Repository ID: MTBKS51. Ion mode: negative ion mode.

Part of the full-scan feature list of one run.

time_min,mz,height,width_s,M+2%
0.89,168.984,9.6e0,4,-
0.90,299.033,2.8e1,4,-
0.90,340.087,6.1e0,3,-
0.91,135.029,6.2e1,4,-
0.92,149.912,1.8e1,4,-
0.93,126.906,5.9e1,5,-
0.93,195.904,3.2e1,5,-
0.93,247.844,1.3e1,3,-
0.94,463.037,5.8e1,4,-
0.94,549.054,3.8e1,5,-
0.95,535.040,6.6e1,7,-
0.95,649.183,4.6e1,3,-
0.95,919.111,3.9e1,5,-
0.95,194.936,3.8e1,3,-
0.95,116.929,2.5e1,5,-
0.96,161.045,6.8e1,3,-
0.96,822.137,5.6e1,3,-
0.96,549.045,4.0e1,7,-
0.96,129.020,3.8e1,4,-
0.96,146.045,5.9e1,3,-
0.96,137.005,3.6e1,7,-
0.96,586.050,3.2e1,3,-
0.96,119.034,2.6e1,2,-
0.97,492.999,6.8e1,5,-
0.97,644.175,3.8e1,4,-
0.98,638.021,2.6e1,3,-
0.98,970.030,2.4e1,2,-
0.98,333.057,1.9e1,3,-
0.99,577.990,5.0e1,3,-
1.00,493.992,1.9e1,4,-
1.00,129.017,1.4e1,7,-
1.01,700.967,2.3e1,2,-
1.01,368.807,1.9e1,4,-
1.01,194.936,1.7e1,5,-
1.01,627.891,1.2e1,5,-
1.02,142.997,5.0e1,6,-
1.02,567.052,3.8e1,6,-
1.02,589.973,2.7e1,3,-
1.02,738.939,2.4e1,3,-
1.02,322.851,1.6e1,4,-
1.02,725.887,1.3e1,3,-
1.03,176.030,1.5e1,3,-
1.03,111.007,1.2e1,10,-
1.04,179.058,5.4e1,5,-
1.04,438.042,3.3e1,4,-
1.04,618.967,2.6e1,4,-
1.04,173.008,2.5e1,5,-
1.05,617.954,4.5e1,4,-
1.05,168.892,1.5e1,5,-
1.06,116.926,2.8e1,4,-
1.06,379.075,2.7e1,3,-
1.06,186.863,1.0e1,4,-
1.07,568.030,2.6e1,4,-
1.07,224.880,1.4e1,5,-
1.07,116.005,1.1e1,7,-
1.07,261.065,1.1e1,5,-
1.08,119.034,1.1e1,6,-
1.09,424.020,1.0e1,5,-
1.10,134.866,1.8e1,5,-
1.11,145.015,1.1e1,8,-
1.12,539.127,1.5e1,3,-
1.12,644.181,1.0e1,5,-
1.12,189.005,9.9e0,3,-
1.13,504.165,3.1e1,3,-
1.14,433.930,7.1e0,4,-
1.15,128.034,8.1e0,5,-
1.17,438.035,3.7e1,6,-
1.17,437.044,3.2e1,10,-
1.17,417.952,2.1e1,7,-
1.18,399.934,2.9e1,3,-
1.18,168.894,6.1e0,4,-
1.18,134.866,1.8e1,4,-
1.18,567.046,1.2e1,5,-
1.18,284.935,6.1e0,6,-
1.18,195.039,6.1e0,5,-
1.19,103.917,8.1e0,4,-
1.20,401.951,4.4e1,5,-
1.20,132.866,1.9e1,10,-
1.21,200.951,1.2e1,4,-
1.22,341.110,5.0e1,13,-
1.22,142.998,4.8e1,9,-
1.23,371.951,1.0e1,6,-
1.23,244.946,8.1e0,8,-
1.23,117.931,7.9e0,5,-
1.23,168.889,8.1e0,4,-
1.24,286.798,1.0e1,3,-
1.26,152.899,1.9e1,4,-
1.26,261.065,6.1e0,4,-
1.27,343.950,1.7e1,7,-
1.28,782.223,2.2e1,4,-
1.28,567.051,9.6e0,4,-
1.29,781.234,3.5e1,4,-
1.29,358.025,2.4e1,4,-
1.29,103.921,1.1e1,5,-
1.29,426.019,8.3e0,6,-
1.29,119.033,8.2e0,4,-
1.30,643.174,5.0e1,5,-
1.30,491.983,1.0e1,4,-
1.30,145.012,9.1e0,6,-
1.31,503.159,4.1e1,4,-
